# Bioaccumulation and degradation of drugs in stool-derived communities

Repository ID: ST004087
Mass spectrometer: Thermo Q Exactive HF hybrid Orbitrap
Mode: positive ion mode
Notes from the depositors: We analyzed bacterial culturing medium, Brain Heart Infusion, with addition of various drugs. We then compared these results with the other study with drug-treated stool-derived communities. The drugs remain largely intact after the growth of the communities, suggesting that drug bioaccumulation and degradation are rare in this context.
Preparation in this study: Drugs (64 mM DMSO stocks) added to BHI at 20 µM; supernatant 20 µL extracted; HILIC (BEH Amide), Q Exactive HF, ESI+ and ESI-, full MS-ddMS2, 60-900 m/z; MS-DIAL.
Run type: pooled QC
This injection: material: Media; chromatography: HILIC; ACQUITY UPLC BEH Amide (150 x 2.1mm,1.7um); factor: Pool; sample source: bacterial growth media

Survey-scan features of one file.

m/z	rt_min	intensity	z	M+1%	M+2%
233.1032	0.47	1.1e6	-	-	-
147.0917	0.47	6.9e5	-	-	-
201.1233	0.47	6.2e5	-	-	-
185.9889	0.47	5.2e5	-	-	-
367.1064	0.47	4.8e5	-	-	-
147.9837	0.47	4.4e5	-	-	-
120.0657	0.47	4.2e5	-	-	-
104.0709	0.47	3.9e5	-	-	-
99.0139	0.47	3.6e5	-	-	-
74.0605	0.47	3.6e5	-	-	-
248.1129	0.47	3.5e5	-	-	-
126.0744	0.47	3.3e5	-	-	-
239.9954	0.48	2.5e6	-	-	-
255.0764	0.48	2.3e6	-	-	-
341.9238	0.48	4.4e5	-	-	-
315.1914	0.48	7.8e5	-	-	-
228.1232	0.48	7.4e5	-	-	-
354.2388	0.49	1.0e6	-	-	-
206.1290	0.49	6.1e5	-	-	-
230.1750	0.49	4.9e5	-	-	-
239.0113	0.49	4.9e5	-	-	-
317.2070	0.49	4.2e5	-	-	-
158.1540	0.49	4.1e5	-	-	-
131.9744	0.49	3.3e5	-	-	-
125.0711	0.50	4.5e6	-	-	-
140.0900	0.50	2.0e6	-	-	-
199.0011	0.50	9.6e5	-	-	-
168.1019	0.50	8.4e5	-	-	-
327.1914	0.50	7.3e5	-	-	-
216.1595	0.50	6.3e5	-	-	-
442.9836	0.50	5.3e5	-	-	-
197.0009	0.50	4.5e6	-	-	-
155.9743	0.50	1.6e6	-	-	-
301.1758	0.50	1.3e6	-	-	-
185.0809	0.50	1.2e6	-	-	-
173.9848	0.50	5.4e5	-	-	-
338.3417	0.50	4.6e5	-	-	-
149.0234	0.50	3.9e5	-	-	-
144.1019	0.51	1.5e6	-	-	-
303.0428	0.51	1.5e6	-	-	-
326.0794	0.51	1.1e6	-	-	-
340.2233	0.51	8.5e5	-	-	-
253.1547	0.51	7.3e5	-	-	-
297.0533	0.51	6.7e5	-	-	-
264.1597	0.51	6.4e5	-	-	-
407.9462	0.51	5.8e5	-	-	-
232.1184	0.51	4.9e5	-	-	-
156.0656	0.51	4.3e5	-	-	-
182.9946	0.51	4.1e5	-	-	-
144.0656	0.51	4.0e5	-	-	-
121.0650	0.51	3.7e5	-	-	-
100.1124	0.51	3.5e5	-	-	-
60.0450	0.52	4.4e6	-	-	-
214.1437	0.52	1.7e6	-	-	-
194.1289	0.52	8.7e5	-	-	-
215.0850	0.52	8.5e5	-	-	-
110.5221	0.52	8.3e5	-	-	-
248.1493	0.52	7.4e5	-	-	-
170.0812	0.52	5.6e5	-	-	-
287.1601	0.52	5.6e5	-	-	-
184.1334	0.52	4.1e5	-	-	-
150.0914	0.52	3.6e5	-	-	-
279.1593	0.52	3.3e5	-	-	-
228.1958	0.52	3.3e5	-	-	-
99.5126	0.52	3.3e5	-	-	-
156.1384	0.52	3.3e5	-	-	-
124.0871	0.53	3.7e6	-	-	-
164.0706	0.53	2.6e6	-	-	-
111.0205	0.53	1.7e6	-	-	-
121.0762	0.53	1.5e6	-	-	-
166.0975	0.53	1.4e6	-	-	-
116.0708	0.53	1.2e6	-	-	-
112.0181	0.53	6.6e5	-	-	-
291.1704	0.53	5.0e5	-	-	-
207.1241	0.53	4.3e5	-	-	-
218.1540	0.53	3.8e5	-	-	-
261.1600	0.53	3.8e5	-	-	-
370.2702	0.53	3.4e5	-	-	-
515.2444	0.53	4.9e6	1	35	-
257.1860	0.53	3.7e6	1	14	-
162.0662	0.53	3.6e6	1	10	-
356.2544	0.53	3.5e6	1	18	-
166.0863	0.53	2.4e6	-	-	-
271.2017	0.53	2.0e6	-	-	-
275.1391	0.53	1.4e6	-	-	-
185.1284	0.53	1.4e6	-	-	-
239.1390	0.53	1.1e6	-	-	-
98.0604	0.53	1.0e6	-	-	-
172.0968	0.53	9.9e5	-	-	-
209.1285	0.53	9.1e5	-	-	-
390.2385	0.53	7.7e5	-	-	-
312.0641	0.53	7.7e5	-	-	-
300.1344	0.53	6.2e5	-	-	-
326.2075	0.53	6.2e5	-	-	-
211.1079	0.53	6.1e5	-	-	-
182.0813	0.53	6.1e5	-	-	-
265.1548	0.53	5.9e5	-	-	-
226.1074	0.53	5.4e5	-	-	-
267.1339	0.53	5.2e5	-	-	-
289.1758	0.53	5.0e5	-	-	-
180.1132	0.53	4.6e5	-	-	-
321.1810	0.53	3.3e5	-	-	-
181.0972	0.54	4.9e6	1	9	-
169.0972	0.54	2.4e6	-	-	-
234.1336	0.54	2.1e6	-	-	-
188.1282	0.54	2.0e6	-	-	-
236.1281	0.54	1.7e6	-	-	-
285.1441	0.54	1.7e6	-	-	-
398.2276	0.54	1.3e6	-	-	-
188.0740	0.54	1.3e6	-	-	-
212.0918	0.54	1.2e6	-	-	-
120.0809	0.54	1.0e6	-	-	-
342.2388	0.54	8.2e5	-	-	-
243.1703	0.54	8.0e5	-	-	-
171.1128	0.54	7.1e5	-	-	-
343.2228	0.54	6.8e5	-	-	-
299.1601	0.54	6.8e5	-	-	-
273.1446	0.54	6.2e5	-	-	-
279.1704	0.54	5.9e5	-	-	-
212.1281	0.54	5.5e5	-	-	-
324.1918	0.54	5.4e5	-	-	-
111.0555	0.54	5.3e5	-	-	-
200.1281	0.54	5.2e5	-	-	-
475.2585	0.54	5.1e5	-	-	-
200.0918	0.54	4.9e5	-	-	-
313.1757	0.54	4.0e5	-	-	-
237.1234	0.54	4.0e5	-	-	-
292.1389	0.54	3.7e5	-	-	-
358.1763	0.54	3.4e5	-	-	-
142.1227	0.54	3.3e5	-	-	-
169.0608	0.54	1.7e6	-	-	-
152.0342	0.54	1.5e6	-	-	-
213.1234	0.54	3.9e5	-	-	-
275.1602	0.54	3.4e5	-	-	-
326.0858	0.55	4.3e6	-	-	-
361.0482	0.55	3.8e6	1	16	-
128.5139	0.55	3.7e6	-	-	-
196.9566	0.55	3.2e6	-	-	-
384.2129	0.55	3.2e6	-	-	-
217.9772	0.55	3.2e6	-	-	-
167.0815	0.55	1.6e6	-	-	-
328.0824	0.55	1.5e6	-	-	-
176.9507	0.55	1.3e6	-	-	-
301.2124	0.55	1.1e6	-	-	-
258.1456	0.55	7.6e5	-	-	-
233.9883	0.55	6.8e5	-	-	-
116.0821	0.55	6.6e5	-	-	-
135.0554	0.55	4.8e5	-	-	-
223.1078	0.55	4.8e5	-	-	-
300.2018	0.55	4.8e5	-	-	-
294.1911	0.55	3.3e5	-	-	-
175.9827	0.56	2.2e6	-	-	-
134.9563	0.56	1.6e6	-	-	-
155.0816	0.56	1.4e6	-	-	-
218.1388	0.56	7.9e5	-	-	-
252.1231	0.56	3.7e6	-	-	-
147.0074	0.56	3.2e6	-	-	-
365.9030	0.56	2.9e6	-	-	-
324.8764	0.56	2.0e6	-	-	-
319.1861	0.56	1.8e6	-	-	-
287.1966	0.57	3.2e6	-	-	-
101.0793	0.58	4.1e6	-	-	-
178.0896	0.58	3.4e6	-	-	-
221.9731	0.58	3.1e6	-	-	-
143.9901	0.58	2.5e6	-	-	-
111.0636	0.58	2.1e6	-	-	-
112.0759	0.58	1.6e6	-	-	-
223.9685	0.58	1.5e6	-	-	-
278.0146	0.58	1.5e6	-	-	-
230.1388	0.58	1.4e6	-	-	-
165.5011	0.58	3.5e6	-	-	-
64.2400	0.59	1.0e6	-	-	-
373.0070	0.59	3.4e6	-	-	-
297.9632	0.59	2.0e6	-	-	-
255.9630	0.60	2.7e6	-	-	-
81.0040	0.60	2.5e6	-	-	-
65.9941	0.60	2.4e6	-	-	-
161.0268	0.60	2.4e6	-	-	-
101.0034	0.60	2.1e6	-	-	-
62.0190	0.61	4.4e6	-	-	-
62.9904	0.61	2.9e6	-	-	-
246.1714	0.61	2.4e6	-	-	-
260.9558	0.61	2.4e6	-	-	-
83.0166	0.61	2.3e6	-	-	-
63.0070	0.62	2.8e6	-	-	-
157.5880	0.62	2.0e6	-	-	-
156.4852	0.62	1.8e6	-	-	-
157.0725	0.63	4.4e6	-	-	-
159.0391	0.63	4.3e6	-	-	-
124.0758	0.63	3.6e6	-	-	-
273.1809	0.63	1.9e6	-	-	-
274.1831	0.63	1.9e6	-	-	-
302.5225	0.63	1.4e6	-	-	-
80.0382	0.64	1.5e6	-	-	-
162.0774	0.65	2.9e6	-	-	-
305.1706	0.65	2.7e6	-	-	-
160.0969	0.65	2.6e6	-	-	-
146.0601	0.66	2.5e6	-	-	-
126.4942	0.66	2.3e6	-	-	-
204.1230	0.67	2.2e6	-	-	-
186.0761	0.67	2.2e6	-	-	-
147.0074	0.67	1.6e6	-	-	-
292.1036	0.67	7.8e5	-	-	-
138.0914	0.68	3.0e6	-	-	-
336.1663	0.68	1.5e6	-	-	-
134.9563	0.68	1.4e6	-	-	-
324.8765	0.68	8.9e5	-	-	-
339.1372	0.68	3.8e6	-	-	-
176.9507	0.68	8.9e5	-	-	-
218.1387	0.69	4.2e6	-	-	-
128.5138	0.69	2.8e6	-	-	-
154.0863	0.70	3.5e6	-	-	-
149.0710	0.70	3.1e6	-	-	-
172.0968	0.70	1.3e6	-	-	-
188.0917	0.70	1.3e6	-	-	-
108.0446	0.70	1.2e6	-	-	-
292.0298	0.70	6.5e5	-	-	-
199.1886	0.70	1.2e6	-	-	-
204.0868	0.70	9.8e5	-	-	-
233.0955	0.70	6.0e5	-	-	-
239.1391	0.70	5.9e5	-	-	-
128.0707	0.71	2.3e6	-	-	-
201.9759	0.71	7.0e5	-	-	-
207.1856	0.71	1.9e6	-	-	-
199.9754	0.71	1.3e6	-	-	-
147.0075	0.71	1.1e6	-	-	-
222.9720	0.71	6.4e5	-	-	-
179.9497	0.71	5.3e5	-	-	-
97.0400	0.71	4.8e5	-	-	-
227.1390	0.72	3.9e6	-	-	-
117.0059	0.72	3.1e6	-	-	-
229.1546	0.72	1.5e6	-	-	-
263.9987	0.72	1.2e6	-	-	-
208.0969	0.72	1.0e6	-	-	-
313.1435	0.72	8.8e5	-	-	-
223.9884	0.72	7.7e5	-	-	-
182.0367	0.72	6.0e5	-	-	-
282.1448	0.72	4.2e5	-	-	-
173.1285	0.73	4.1e6	-	-	-
197.1729	0.73	2.5e6	-	-	-
114.0552	0.73	1.7e6	-	-	-
372.2323	0.73	1.7e6	1	29	-
241.1699	0.73	1.5e6	-	-	-
331.9152	0.73	1.4e6	-	-	-
201.1234	0.73	1.3e6	-	-	-
368.9027	0.73	1.1e6	-	-	-
309.1557	0.73	1.0e6	-	-	-
213.1023	0.73	9.1e5	-	-	-
296.0692	0.73	7.4e5	-	-	-
236.0950	0.73	7.2e5	-	-	-
228.1578	0.73	6.9e5	-	-	-
141.9833	0.73	6.8e5	-	-	-
177.1022	0.73	5.9e5	-	-	-
531.1561	0.73	2.2e6	1	33	66
370.2337	0.73	1.3e6	-	-	-
261.1446	0.73	7.9e5	-	-	-
301.0482	0.73	7.5e5	-	-	-
342.0749	0.73	6.3e5	-	-	-
132.0656	0.73	6.2e5	-	-	-
260.9993	0.73	5.1e5	-	-	-
147.0917	0.73	4.7e5	-	-	-
194.0812	0.73	4.1e5	-	-	-
287.1965	0.73	3.8e5	-	-	-
174.0761	0.74	1.6e6	-	-	-
139.9879	0.74	1.3e6	-	-	-
511.2551	0.74	1.1e6	-	-	-
111.0205	0.74	9.6e5	-	-	-
529.2660	0.74	4.1e5	-	-	-
209.9439	0.74	3.6e5	-	-	-
441.9990	0.74	3.4e5	-	-	-
211.1227	0.75	3.9e6	1	17	-
184.9856	0.75	3.8e6	-	-	-
156.0656	0.75	3.2e6	-	-	-
218.9756	0.75	7.4e5	-	-	-
108.0008	0.75	7.1e5	-	-	-
89.5071	0.75	6.5e5	-	-	-
64.0446	0.75	6.2e5	-	-	-
176.1183	0.75	5.3e5	-	-	-
226.0120	0.75	4.9e5	-	-	-
64.0455	0.75	4.8e5	-	-	-
143.9592	0.75	4.6e5	-	-	-
113.9639	0.75	2.2e6	-	-	-
291.1549	0.75	9.1e5	-	-	-
288.1343	0.75	8.6e5	-	-	-
212.0918	0.75	6.3e5	-	-	-
291.1344	0.75	5.6e5	-	-	-
439.1322	0.76	8.2e5	-	-	-
247.1079	0.76	7.5e5	-	-	-
252.1231	0.76	6.3e5	-	-	-
235.1077	0.76	5.5e5	-	-	-
139.9633	0.76	5.3e5	-	-	-
169.0761	0.77	3.2e6	-	-	-
123.0554	0.77	1.4e6	-	-	-
159.1129	0.77	1.2e6	-	-	-
287.8888	0.77	1.1e6	-	-	-
198.1127	0.77	8.7e5	-	-	-
296.1354	0.77	8.5e5	-	-	-
184.0969	0.77	5.8e5	-	-	-
140.9957	0.77	5.4e5	-	-	-
109.0226	0.77	5.0e5	-	-	-
169.9773	0.77	4.2e5	-	-	-
227.1543	0.77	4.0e6	-	-	-
205.1700	0.77	3.6e6	1	17	-
138.9953	0.77	2.8e6	-	-	-
328.9154	0.77	1.8e6	-	-	-
158.0813	0.77	1.5e6	-	-	-
180.1019	0.77	8.0e5	-	-	-
473.1167	0.77	4.7e5	-	-	-
269.1125	0.77	4.7e5	-	-	-
376.0594	0.77	3.4e5	-	-	-
80.0210	0.78	4.1e6	-	-	-
176.0918	0.78	1.7e6	-	-	-
215.1390	0.78	9.0e5	-	-	-
305.8994	0.78	5.4e5	-	-	-
280.1811	0.78	3.7e5	-	-	-
303.1550	0.78	3.5e5	-	-	-
178.0862	0.78	3.5e5	-	-	-
238.1074	0.79	7.1e5	-	-	-
284.1969	0.79	4.7e5	-	-	-
109.0763	0.79	4.6e5	-	-	-
330.9162	0.79	3.8e5	-	-	-
455.2866	0.79	3.6e5	-	-	-
88.1125	0.79	3.6e6	-	-	-
317.0302	0.79	1.9e6	1	9	-
257.1496	0.79	1.9e6	1	13	-
130.0864	0.79	1.6e6	-	-	-
197.0921	0.79	1.6e6	-	-	-
321.0695	0.79	1.5e6	-	-	-
358.0566	0.79	1.1e6	-	-	-
425.9726	0.79	9.8e5	-	-	-
280.0430	0.79	9.1e5	-	-	-
441.2705	0.79	7.3e5	-	-	-
234.1335	0.79	7.2e5	-	-	-
327.1552	0.79	5.1e5	-	-	-
236.0529	0.79	4.4e5	-	-	-
273.0403	0.79	3.5e5	-	-	-
185.0969	0.80	4.9e6	1	10	-
110.0651	0.80	2.0e6	-	-	-
180.9898	0.80	1.7e6	-	-	-
168.1132	0.80	1.3e6	-	-	-
423.1035	0.80	1.2e6	-	-	-
224.0116	0.80	8.2e5	-	-	-
255.1340	0.80	7.2e5	-	-	-
70.0656	0.80	6.8e5	-	-	-
210.1124	0.80	6.3e5	-	-	-
246.1335	0.80	6.1e5	-	-	-
168.0649	0.80	5.6e5	-	-	-
396.2129	0.80	5.2e5	-	-	-
268.1291	0.80	3.7e5	-	-	-
98.5123	0.81	3.0e6	-	-	-
79.0094	0.81	1.8e6	-	-	-
437.1167	0.81	1.6e6	1	27	-
211.1266	0.81	9.5e5	-	-	-
493.2658	0.81	9.0e5	1	32	-
194.1037	0.81	7.4e5	-	-	-
252.1344	0.81	3.9e5	-	-	-
103.7850	0.81	3.4e5	-	-	-
136.0757	0.81	3.4e5	-	-	-
141.0740	0.82	7.5e5	-	-	-
110.5220	0.82	5.3e5	-	-	-
464.1281	0.82	3.5e5	-	-	-
344.2180	0.82	2.3e6	1	20	-
186.9809	0.82	1.6e6	-	-	-
277.1386	0.82	1.6e6	-	-	-
183.9890	0.82	1.4e6	1	18	-
271.1652	0.82	1.2e6	-	-	-
200.9957	0.82	1.2e6	-	-	-
129.0660	0.82	6.9e5	-	-	-
81.0258	0.82	6.4e5	-	-	-
328.1766	0.82	6.0e5	-	-	-
153.1022	0.82	4.3e5	-	-	-
200.0851	0.82	3.6e5	-	-	-
323.0960	0.82	3.6e5	-	-	-
478.1431	0.82	3.6e5	-	-	-
60.0449	0.83	3.1e6	-	-	-
159.9692	0.83	2.2e6	-	-	-
266.1653	0.83	1.4e6	-	-	-
245.1496	0.83	1.4e6	-	-	-
97.9691	0.83	1.1e6	-	-	-
113.0348	0.83	9.6e5	-	-	-
130.1591	0.83	7.0e5	-	-	-
294.0536	0.83	6.8e5	-	-	-
123.1000	0.83	6.8e5	-	-	-
267.1688	0.83	4.9e5	-	-	-
249.0056	0.83	4.9e5	-	-	-
255.1703	0.83	4.8e5	-	-	-
158.1005	0.83	4.4e5	-	-	-
439.9838	0.83	4.1e5	-	-	-
387.0884	0.83	3.9e5	-	-	-
241.1182	0.83	3.8e5	-	-	-
152.1433	0.83	3.7e5	-	-	-
66.7957	0.83	3.7e5	-	-	-
299.0324	0.83	1.9e6	1	15	-
480.1545	0.83	1.1e6	-	-	-
192.0689	0.83	1.1e6	-	-	-
340.0590	0.83	1.0e6	-	-	-
143.0815	0.83	5.9e5	-	-	-
187.1077	0.83	5.7e5	-	-	-
192.0767	0.83	5.1e5	-	-	-
335.0325	0.83	5.1e5	-	-	-
